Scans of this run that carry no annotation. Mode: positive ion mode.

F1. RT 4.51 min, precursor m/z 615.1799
vs [above 70% of base peak]:
615.178
m [10-30%]:
497.152	556.166
w [below 10%]:
227.129	337.111	338.115	496.148	498.157	611.751	613.334

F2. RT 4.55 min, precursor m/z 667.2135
vs [above 70% of base peak]:
337.104	353.099
m [10-30%]:
335.221	338.111	354.100
w [below 10%]:
285.142	335.191	355.109	609.249	610.252

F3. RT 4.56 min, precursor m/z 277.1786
vs [above 70% of base peak]:
277.180
m [10-30%]:
81.071	105.034	149.135	202.096	203.105	213.169	221.121	275.281
w [below 10%]:
137.059

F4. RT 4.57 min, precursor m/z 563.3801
vs [above 70% of base peak]:
563.378
w [below 10%]:
143.096	159.114	320.095	337.096	353.093	502.287	505.343	546.320	561.347

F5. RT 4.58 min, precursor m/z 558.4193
vs [above 70% of base peak]:
117.091	558.426
s [30-70%]:
118.094	175.131	233.177	337.107	541.396
m [10-30%]:
99.045	165.127	291.207

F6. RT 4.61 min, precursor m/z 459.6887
vs [above 70% of base peak]:
336.124
s [30-70%]:
292.098	297.125
m [10-30%]:
149.061	307.122	320.085	321.098	322.108	337.122
w [below 10%]:
209.108

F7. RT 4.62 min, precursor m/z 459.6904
vs [above 70% of base peak]:
336.123
m [10-30%]:
149.059	292.099	297.124	320.092	321.098	337.125
w [below 10%]:
269.132	307.119	459.691

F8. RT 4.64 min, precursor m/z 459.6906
vs [above 70% of base peak]:
336.123
s [30-70%]:
297.123
m [10-30%]:
292.099	320.092	321.099	337.128
w [below 10%]:
209.108	298.129	304.095	459.693

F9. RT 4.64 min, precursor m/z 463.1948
vs [above 70% of base peak]:
463.192
s [30-70%]:
336.124
m [10-30%]:
219.174	297.123	298.127	306.074	320.096	321.095	337.127	338.132

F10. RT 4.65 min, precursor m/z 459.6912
vs [above 70% of base peak]:
336.124
s [30-70%]:
297.123
m [10-30%]:
306.077	320.092	321.100	337.126
w [below 10%]:
149.059	219.177	292.099	459.693

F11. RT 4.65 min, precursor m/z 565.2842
vs [above 70% of base peak]:
565.282
s [30-70%]:
563.372
w [below 10%]:
173.130	215.023	235.162	317.219	422.316	450.302	467.318	485.330

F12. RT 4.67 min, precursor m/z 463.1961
vs [above 70% of base peak]:
463.197
s [30-70%]:
336.125
m [10-30%]:
297.124	320.092	321.100	337.130
w [below 10%]:
109.100	278.079	292.101	322.106

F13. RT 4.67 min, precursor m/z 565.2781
vs [above 70% of base peak]:
563.363	565.283
m [10-30%]:
130.063	137.136	147.114	269.134	336.126	337.099	548.356	562.360

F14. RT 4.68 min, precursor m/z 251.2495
vs [above 70% of base peak]:
251.250
m [10-30%]:
229.079
w [below 10%]:
85.069	130.124	149.029	195.029	205.102	221.072	225.097	243.083

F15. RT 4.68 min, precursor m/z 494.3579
vs [above 70% of base peak]:
494.362
m [10-30%]:
109.098	135.118	165.091	173.130	492.272
w [below 10%]:
171.118	336.125	378.269	491.290

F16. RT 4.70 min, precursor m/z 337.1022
vs [above 70% of base peak]:
337.105
m [10-30%]:
335.219
w [below 10%]:
269.133	278.079	292.096	292.147	320.098	321.100	322.101	335.109

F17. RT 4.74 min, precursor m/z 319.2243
vs [above 70% of base peak]:
319.226
m [10-30%]:
171.140
w [below 10%]:
122.104	167.087	176.112	186.077	201.129	237.083	237.166	270.179

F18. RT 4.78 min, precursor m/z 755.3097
vs [above 70% of base peak]:
755.317
s [30-70%]:
695.286
m [10-30%]:
253.159	635.274	711.962
w [below 10%]:
365.142	515.237	575.244	696.289	752.381

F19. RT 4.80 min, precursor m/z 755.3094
vs [above 70% of base peak]:
755.314
m [10-30%]:
253.157	575.250	635.265	695.297	696.293	711.955
w [below 10%]:
195.115	313.178	365.128

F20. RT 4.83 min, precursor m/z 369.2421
vs [above 70% of base peak]:
369.237
s [30-70%]:
323.238
m [10-30%]:
145.099	147.079	163.109	177.054	210.091	351.232	367.151	367.289

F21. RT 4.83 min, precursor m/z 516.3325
vs [above 70% of base peak]:
516.337
m [10-30%]:
498.331
w [below 10%]:
86.061	119.093	198.113	199.148	277.183	388.285	443.277	499.344

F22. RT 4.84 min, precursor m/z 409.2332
vs [above 70% of base peak]:
81.067	116.978	125.060	149.057	357.281	371.224	379.708
s [30-70%]:
99.079	358.294	364.247

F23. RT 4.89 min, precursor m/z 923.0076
vs [above 70% of base peak]:
923.013
s [30-70%]:
677.978	789.991
m [10-30%]:
247.934	321.930	565.962
w [below 10%]:
245.937	433.943	453.953	678.980

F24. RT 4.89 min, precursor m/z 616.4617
vs [above 70% of base peak]:
616.466
s [30-70%]:
117.096	337.103	599.428
m [10-30%]:
175.115	303.126	336.127	338.110	613.368	614.329

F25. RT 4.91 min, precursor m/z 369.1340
vs [above 70% of base peak]:
177.055
s [30-70%]:
145.027	285.111	369.138
m [10-30%]:
137.058	161.057	175.075	219.065	245.084	253.086

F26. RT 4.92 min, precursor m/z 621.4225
vs [above 70% of base peak]:
621.419
w [below 10%]:
173.831	203.136	223.144	233.053	233.079	234.112	337.101	413.266	619.311

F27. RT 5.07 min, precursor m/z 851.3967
vs [above 70% of base peak]:
437.192
s [30-70%]:
808.003
m [10-30%]:
438.197	809.008
w [below 10%]:
416.209	437.130	439.195	655.973	675.988	677.002

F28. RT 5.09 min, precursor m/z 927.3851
vs [above 70% of base peak]:
923.012	927.385
s [30-70%]:
924.012
m [10-30%]:
791.002	867.372
w [below 10%]:
247.930	677.973	868.369	923.419	925.016

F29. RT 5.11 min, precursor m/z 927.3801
vs [above 70% of base peak]:
923.014	927.384
s [30-70%]:
924.017
m [10-30%]:
867.365
w [below 10%]:
247.932	319.934	567.256	790.993	807.335	925.020

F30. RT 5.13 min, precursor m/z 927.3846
vs [above 70% of base peak]:
923.014
s [30-70%]:
924.016	927.385
m [10-30%]:
867.368
w [below 10%]:
155.073	247.936	678.991	790.986	868.374	925.024

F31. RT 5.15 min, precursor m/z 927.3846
vs [above 70% of base peak]:
923.013	927.385
s [30-70%]:
924.015
m [10-30%]:
790.989	867.366
w [below 10%]:
247.928	565.968	678.984	868.367	925.015

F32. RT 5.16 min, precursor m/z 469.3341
vs [above 70% of base peak]:
469.331
m [10-30%]:
119.086	451.318	452.324
w [below 10%]:
175.112	187.153	189.163	205.162	284.222	467.254

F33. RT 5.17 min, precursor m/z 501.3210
vs [above 70% of base peak]:
501.322
w [below 10%]:
119.088	173.135	181.047	192.161	211.150	321.161	324.655	483.310	499.360

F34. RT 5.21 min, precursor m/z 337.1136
vs [above 70% of base peak]:
335.222
m [10-30%]:
321.098
w [below 10%]:
107.087	206.125	278.078	280.051	317.248

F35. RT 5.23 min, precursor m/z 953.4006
vs [above 70% of base peak]:
953.407
m [10-30%]:
373.459	626.681	737.365	893.393	894.371
w [below 10%]:
212.106	356.718	433.259	487.346

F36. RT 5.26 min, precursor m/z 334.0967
vs [above 70% of base peak]:
149.060
m [10-30%]:
150.063	334.098
w [below 10%]:
105.034	151.065	197.012	215.023

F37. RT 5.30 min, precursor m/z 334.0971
vs [above 70% of base peak]:
149.060
m [10-30%]:
150.063	334.097
w [below 10%]:
105.033	151.066	197.013	215.023

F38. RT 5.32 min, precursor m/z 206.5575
vs [above 70% of base peak]:
105.034
s [30-70%]:
197.013
m [10-30%]:
195.048
w [below 10%]:
77.038	106.036	148.088	165.113	179.000	195.238	198.015

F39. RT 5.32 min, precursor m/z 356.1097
vs [above 70% of base peak]:
149.059
s [30-70%]:
356.109
m [10-30%]:
105.033
w [below 10%]:
83.085	103.073	135.044	135.114	139.080	191.073	285.066

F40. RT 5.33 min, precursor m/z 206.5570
vs [above 70% of base peak]:
105.034
m [10-30%]:
195.050	197.013	204.056
w [below 10%]:
95.048	106.038	165.116	179.004	195.227	204.015

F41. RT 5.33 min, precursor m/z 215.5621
vs [above 70% of base peak]:
105.034
s [30-70%]:
195.052
m [10-30%]:
153.024	179.002	197.010	204.055
w [below 10%]:
129.069	145.094	155.077	194.080

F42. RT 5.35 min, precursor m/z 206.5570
vs [above 70% of base peak]:
105.034
m [10-30%]:
165.116	179.007	195.049	197.012
w [below 10%]:
95.050	148.096	160.991	168.990	204.057

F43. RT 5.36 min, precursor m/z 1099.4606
vs [above 70% of base peak]:
1099.455
m [10-30%]:
679.313	1039.445
w [below 10%]:
337.110	479.225	859.390	979.406	980.440	1040.411	1041.421

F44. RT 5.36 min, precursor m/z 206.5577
vs [above 70% of base peak]:
105.034
s [30-70%]:
195.048
m [10-30%]:
106.039	165.114	166.099	178.995	197.011	204.056
w [below 10%]:
148.084	156.119

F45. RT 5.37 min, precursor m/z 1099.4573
vs [above 70% of base peak]:
1099.462
m [10-30%]:
155.069	679.301	1039.426	1095.526
w [below 10%]:
181.107	205.105	859.376	919.410	1040.447

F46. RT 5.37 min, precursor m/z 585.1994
vs [above 70% of base peak]:
585.203
s [30-70%]:
337.106	539.197	541.199
m [10-30%]:
509.146	540.197	557.208	558.221	569.331	582.331

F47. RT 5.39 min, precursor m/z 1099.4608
vs [above 70% of base peak]:
1099.458
m [10-30%]:
979.417	1039.426
w [below 10%]:
155.072	179.088	391.092	619.281	919.404	980.405	980.460

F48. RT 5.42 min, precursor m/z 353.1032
vs [above 70% of base peak]:
233.078
s [30-70%]:
353.099
m [10-30%]:
234.081
w [below 10%]:
83.079	149.056	215.028	235.084	332.158	346.202	351.217

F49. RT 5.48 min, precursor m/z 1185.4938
vs [above 70% of base peak]:
1185.500
m [10-30%]:
155.072	1065.438	1065.476	1125.469	1126.500
w [below 10%]:
623.318	885.382	1066.464	1181.550

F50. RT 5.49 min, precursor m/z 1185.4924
vs [above 70% of base peak]:
1185.497
m [10-30%]:
1125.473
w [below 10%]:
155.071	167.089	205.102	336.128	1005.423	1065.442	1066.445	1126.463

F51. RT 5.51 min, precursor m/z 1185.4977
vs [above 70% of base peak]:
1185.500
m [10-30%]:
1125.482
w [below 10%]:
503.279	563.304	886.389	946.412	1005.415	1006.422	1065.459	1126.478

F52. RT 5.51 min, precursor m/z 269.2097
vs [above 70% of base peak]:
269.210
m [10-30%]:
119.970	127.075	246.135
w [below 10%]:
109.098	172.953	185.099	223.133	240.027	247.066

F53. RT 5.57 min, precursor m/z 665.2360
vs [above 70% of base peak]:
351.122
s [30-70%]:
337.105
m [10-30%]:
338.108	352.123
w [below 10%]:
300.197	336.123	337.064	353.128	662.379	663.335

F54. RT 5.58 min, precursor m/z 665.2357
vs [above 70% of base peak]:
351.120
s [30-70%]:
337.105
m [10-30%]:
338.108	352.126
w [below 10%]:
335.120	337.055	339.109	348.220	353.130	663.356

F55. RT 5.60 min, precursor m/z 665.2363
vs [above 70% of base peak]:
337.105	351.120
m [10-30%]:
338.108	352.124
w [below 10%]:
335.132	339.114	347.216	351.068	353.125	663.436

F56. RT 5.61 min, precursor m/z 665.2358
vs [above 70% of base peak]:
337.105	351.120
m [10-30%]:
338.107	352.125
w [below 10%]:
161.097	335.129	339.110	352.078	353.122	663.423

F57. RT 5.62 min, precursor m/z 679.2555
vs [above 70% of base peak]:
351.121	365.135
s [30-70%]:
337.105	366.139
m [10-30%]:
336.121	338.104	352.128
w [below 10%]:
149.059	199.125	597.951

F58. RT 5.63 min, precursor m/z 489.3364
vs [above 70% of base peak]:
489.343
w [below 10%]:
83.089	175.154	197.187	245.144	263.238	335.088	371.040	437.199	487.336

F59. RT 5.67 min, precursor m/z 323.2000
vs [above 70% of base peak]:
137.000
s [30-70%]:
323.202
m [10-30%]:
155.012	211.073	267.138
w [below 10%]:
109.005	138.002	193.062	249.124	321.147

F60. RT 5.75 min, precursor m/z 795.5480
vs [above 70% of base peak]:
795.543
w [below 10%]:
177.112	271.086	275.083	391.095	433.314	453.302	479.122	792.494	793.511

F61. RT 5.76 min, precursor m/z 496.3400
vs [above 70% of base peak]:
184.074	496.343
m [10-30%]:
104.105
w [below 10%]:
86.095	124.999	157.093	291.230	446.542	478.332	479.334

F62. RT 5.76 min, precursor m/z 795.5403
vs [above 70% of base peak]:
795.544
w [below 10%]:
371.202	389.234	429.199	453.293	695.362	789.502	792.563	793.445	793.524

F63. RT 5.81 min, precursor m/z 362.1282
vs [above 70% of base peak]:
163.075
m [10-30%]:
105.033	164.079	362.129
w [below 10%]:
106.037	165.083	197.014	215.024

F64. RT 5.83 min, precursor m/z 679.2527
vs [above 70% of base peak]:
337.105
s [30-70%]:
365.137
m [10-30%]:
338.107	366.139
w [below 10%]:
339.110	367.142	676.401	677.405

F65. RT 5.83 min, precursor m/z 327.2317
vs [above 70% of base peak]:
133.104	143.087	144.093	169.100	291.207	310.229
s [30-70%]:
117.067	157.103	198.095	281.203

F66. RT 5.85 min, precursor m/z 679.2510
vs [above 70% of base peak]:
337.105
s [30-70%]:
365.136
m [10-30%]:
338.108	366.139
w [below 10%]:
335.220	339.112	367.148	676.406

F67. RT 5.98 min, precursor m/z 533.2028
vs [above 70% of base peak]:
362.128
m [10-30%]:
163.075	363.131	399.112	503.138
w [below 10%]:
105.033	215.023	301.110	504.140	521.148

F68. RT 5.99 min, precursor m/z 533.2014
vs [above 70% of base peak]:
362.128
m [10-30%]:
105.033	163.075	363.130	503.139
w [below 10%]:
215.022	301.111	399.112	504.142	521.150

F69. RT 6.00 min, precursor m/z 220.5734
vs [above 70% of base peak]:
105.034
s [30-70%]:
163.074	209.065	215.024
m [10-30%]:
150.984	179.000	197.012	218.070
w [below 10%]:
95.050	106.039

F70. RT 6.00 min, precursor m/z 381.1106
vs [above 70% of base peak]:
381.110
m [10-30%]:
137.136	264.265	353.298
w [below 10%]:
81.067	105.035	209.161	247.228	379.300	379.332

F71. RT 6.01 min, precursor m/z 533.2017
vs [above 70% of base peak]:
362.128
m [10-30%]:
163.075	363.131	503.137
w [below 10%]:
105.033	197.012	215.022	301.110	399.112	521.150

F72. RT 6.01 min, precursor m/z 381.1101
vs [above 70% of base peak]:
381.112
s [30-70%]:
163.076
m [10-30%]:
85.062	102.027	121.102	133.097	145.043	229.986	252.269	379.350

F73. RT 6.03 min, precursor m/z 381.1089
vs [above 70% of base peak]:
381.111
m [10-30%]:
105.030	159.074	272.952	364.272	366.219	379.241
w [below 10%]:
109.097	257.116	379.170

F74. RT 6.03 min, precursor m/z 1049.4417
vs [above 70% of base peak]:
707.293
s [30-70%]:
708.296	725.302
m [10-30%]:
163.077	365.135	603.265	709.307	726.308	727.303	1049.446

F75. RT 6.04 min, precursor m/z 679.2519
vs [above 70% of base peak]:
365.137
s [30-70%]:
337.104
m [10-30%]:
366.140
w [below 10%]:
87.044	89.059	133.087	177.111	199.127	247.207	338.109

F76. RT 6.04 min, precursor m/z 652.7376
vs [above 70% of base peak]:
89.060	133.088	652.731
s [30-70%]:
85.100	121.064	144.078	177.113	247.207	291.233	651.081

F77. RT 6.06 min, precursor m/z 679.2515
vs [above 70% of base peak]:
365.136
s [30-70%]:
337.106
m [10-30%]:
366.140
w [below 10%]:
89.060	121.067	133.086	177.114	221.141	291.234	338.109

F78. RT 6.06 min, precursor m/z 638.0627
vs [above 70% of base peak]:
89.060	133.087	638.058
s [30-70%]:
166.091	177.113	221.142	247.207	291.232	365.137	407.204

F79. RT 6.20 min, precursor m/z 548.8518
vs [above 70% of base peak]:
548.854
s [30-70%]:
89.060	133.086	177.112	477.270	540.341
m [10-30%]:
85.100	121.065	291.232	540.837

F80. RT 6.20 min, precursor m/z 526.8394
vs [above 70% of base peak]:
89.059	133.086	526.839
s [30-70%]:
85.101	121.064	165.090	177.113	291.232	518.326	518.827

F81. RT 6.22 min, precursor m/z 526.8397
vs [above 70% of base peak]:
89.060	133.085
s [30-70%]:
85.101	121.066	177.112	221.139	291.231	455.260	518.327	526.839

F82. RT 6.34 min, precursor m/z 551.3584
vs [above 70% of base peak]:
551.354
m [10-30%]:
89.059
w [below 10%]:
85.100	133.080	171.076	177.113	199.123	319.218	461.268	549.339

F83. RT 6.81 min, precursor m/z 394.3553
vs [above 70% of base peak]:
377.327
s [30-70%]:
195.123
m [10-30%]:
89.060	133.086	378.331
w [below 10%]:
85.101	151.096	177.114	196.126	394.352

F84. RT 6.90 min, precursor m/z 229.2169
vs [above 70% of base peak]:
229.219
m [10-30%]:
101.058	121.089	208.140
w [below 10%]:
83.084	93.073	137.965	139.096	173.127	225.065

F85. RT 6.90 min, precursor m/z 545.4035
vs [above 70% of base peak]:
545.402
w [below 10%]:
267.119	281.222	329.216	337.102	378.151	501.330	543.300	543.340	543.430

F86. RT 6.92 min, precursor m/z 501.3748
vs [above 70% of base peak]:
501.377
m [10-30%]:
499.377
w [below 10%]:
97.064	308.262	377.246	387.918	413.201	443.307	498.349	499.330

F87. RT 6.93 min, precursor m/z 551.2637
vs [above 70% of base peak]:
549.250	551.265
m [10-30%]:
421.239	433.203	521.253
w [below 10%]:
406.213	463.214	493.260	522.257	533.252

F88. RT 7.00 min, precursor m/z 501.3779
vs [above 70% of base peak]:
501.378
s [30-70%]:
499.373
w [below 10%]:
99.114	133.090	177.118	318.288	321.003	370.714	498.374	499.305

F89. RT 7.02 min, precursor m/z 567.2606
vs [above 70% of base peak]:
567.258
m [10-30%]:
133.089	435.223	538.256	539.261	549.248	564.271
w [below 10%]:
89.059	406.214	565.267

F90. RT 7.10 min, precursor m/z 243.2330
vs [above 70% of base peak]:
243.231
s [30-70%]:
85.100
m [10-30%]:
89.056	104.079	109.100	148.975	149.126	153.072	186.810	217.130

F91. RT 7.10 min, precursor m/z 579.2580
vs [above 70% of base peak]:
535.271
s [30-70%]:
536.274
m [10-30%]:
434.241	537.279
w [below 10%]:
419.213	434.202	462.236	535.219	576.414	577.406

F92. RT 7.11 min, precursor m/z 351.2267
vs [above 70% of base peak]:
351.228
m [10-30%]:
99.084	230.139	245.106	291.117	293.174	320.193
w [below 10%]:
197.044	230.098	340.272

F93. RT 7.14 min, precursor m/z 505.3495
vs [above 70% of base peak]:
505.353
s [30-70%]:
502.380
w [below 10%]:
93.073	123.120	136.052	156.074	258.172	450.991	503.276	503.388

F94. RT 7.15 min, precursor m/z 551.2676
vs [above 70% of base peak]:
549.375	551.266
m [10-30%]:
533.251	549.259
w [below 10%]:
435.212	460.235	463.207	494.286	534.256	548.357

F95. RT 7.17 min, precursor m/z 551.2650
vs [above 70% of base peak]:
549.376
s [30-70%]:
551.268
m [10-30%]:
533.259	549.315
w [below 10%]:
421.228	460.216	461.232	533.417	534.261	549.255

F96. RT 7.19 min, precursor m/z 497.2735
vs [above 70% of base peak]:
497.273
m [10-30%]:
441.213	495.256
w [below 10%]:
245.119	365.191	385.140	441.171	442.208	483.360	495.341

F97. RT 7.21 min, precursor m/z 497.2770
vs [above 70% of base peak]:
497.278
s [30-70%]:
365.195	495.258
m [10-30%]:
441.209	495.338
w [below 10%]:
165.087	393.192	442.213	465.336	494.563

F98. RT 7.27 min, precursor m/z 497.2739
vs [above 70% of base peak]:
497.276
m [10-30%]:
441.216	495.347
w [below 10%]:
89.062	295.228	385.143	442.208	495.198	495.262	495.575

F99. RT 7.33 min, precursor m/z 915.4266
vs [above 70% of base peak]:
601.313
s [30-70%]:
602.318
m [10-30%]:
677.979	789.988
w [below 10%]:
247.931	259.034	315.097	527.240	565.960	603.316

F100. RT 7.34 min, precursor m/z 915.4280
vs [above 70% of base peak]:
601.313
s [30-70%]:
602.316
m [10-30%]:
315.098
w [below 10%]:
247.933	259.036	499.249	545.245	603.320	677.975	789.990

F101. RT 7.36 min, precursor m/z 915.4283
vs [above 70% of base peak]:
601.311
m [10-30%]:
602.315	677.974	789.991
w [below 10%]:
247.934	315.097	321.930	453.946	565.964	603.318

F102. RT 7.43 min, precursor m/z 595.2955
vs [above 70% of base peak]:
593.277
s [30-70%]:
595.292
m [10-30%]:
180.987	533.253	566.281	567.295
w [below 10%]:
310.315	493.272	549.261	593.393

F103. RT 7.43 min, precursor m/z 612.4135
vs [above 70% of base peak]:
612.413
m [10-30%]:
186.126
w [below 10%]:
117.090	315.094	317.181	409.140	609.378	609.944	610.273	610.453

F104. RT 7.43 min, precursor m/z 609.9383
vs [above 70% of base peak]:
175.135	180.990	215.142	607.448
s [30-70%]:
117.089	273.189	551.269	606.405	607.417	608.372

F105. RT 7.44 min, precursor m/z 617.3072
vs [above 70% of base peak]:
617.310
m [10-30%]:
269.133	561.244
w [below 10%]:
179.069	259.029	315.102	401.291	613.910	614.399	615.403

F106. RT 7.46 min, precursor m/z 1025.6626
vs [above 70% of base peak]:
1025.660
m [10-30%]:
1021.595	1021.720	1022.719
w [below 10%]:
87.045	288.146	336.120	631.457	979.646	1023.578

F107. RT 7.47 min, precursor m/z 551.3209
vs [above 70% of base peak]:
551.319
m [10-30%]:
549.304
w [below 10%]:
421.193	449.258	451.274	477.240	495.233	548.373	549.370	549.457

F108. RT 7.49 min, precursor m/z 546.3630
vs [above 70% of base peak]:
223.058	251.055	381.193
s [30-70%]:
325.127	455.265
m [10-30%]:
177.056	179.069	205.047	269.066	382.196

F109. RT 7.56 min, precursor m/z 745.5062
vs [above 70% of base peak]:
745.508
w [below 10%]:
89.061	157.126	365.137	555.367	731.516	742.497	742.965	743.437	743.487

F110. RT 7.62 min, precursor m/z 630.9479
vs [above 70% of base peak]:
117.090	175.132
s [30-70%]:
186.123	302.207
m [10-30%]:
108.086	135.100	157.103	215.142	619.897	627.441

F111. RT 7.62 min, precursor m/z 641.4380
vs [above 70% of base peak]:
641.435
m [10-30%]:
337.104	639.469
w [below 10%]:
117.092	175.134	186.128	215.151	233.179	638.959	639.420

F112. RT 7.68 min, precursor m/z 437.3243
vs [above 70% of base peak]:
437.326
w [below 10%]:
109.100	119.082	122.109	137.098	311.276	397.938	399.143	421.382	435.342

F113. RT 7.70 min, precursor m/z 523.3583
vs [above 70% of base peak]:
523.362
m [10-30%]:
521.342
w [below 10%]:
203.140	211.097	327.205	340.185	501.005	520.325	520.357	521.289

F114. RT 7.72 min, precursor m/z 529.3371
vs [above 70% of base peak]:
251.058
s [30-70%]:
195.062	227.130	325.127
m [10-30%]:
151.073	189.114	269.067	339.293	340.285	381.197

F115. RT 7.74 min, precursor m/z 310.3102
vs [above 70% of base peak]:
310.308
m [10-30%]:
83.087	149.136	156.141	293.285
w [below 10%]:
97.100	114.088	121.102	142.124	163.149

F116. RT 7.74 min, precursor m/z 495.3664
vs [above 70% of base peak]:
495.361
s [30-70%]:
381.277
m [10-30%]:
125.094	143.105	335.263	423.296	439.353	493.538
w [below 10%]:
382.169	382.277

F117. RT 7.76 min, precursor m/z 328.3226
vs [above 70% of base peak]:
223.202	326.204
s [30-70%]:
93.075	97.102	111.107	124.087	125.130	254.244	261.896	326.383

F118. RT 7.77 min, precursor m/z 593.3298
vs [above 70% of base peak]:
593.333
m [10-30%]:
101.070	537.267	550.256	591.321	591.444
w [below 10%]:
133.083	200.060	223.143	590.423

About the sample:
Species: Homo sapiens
Mass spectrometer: maXis
Material: feces
Data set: Danone fermentation study
Accession: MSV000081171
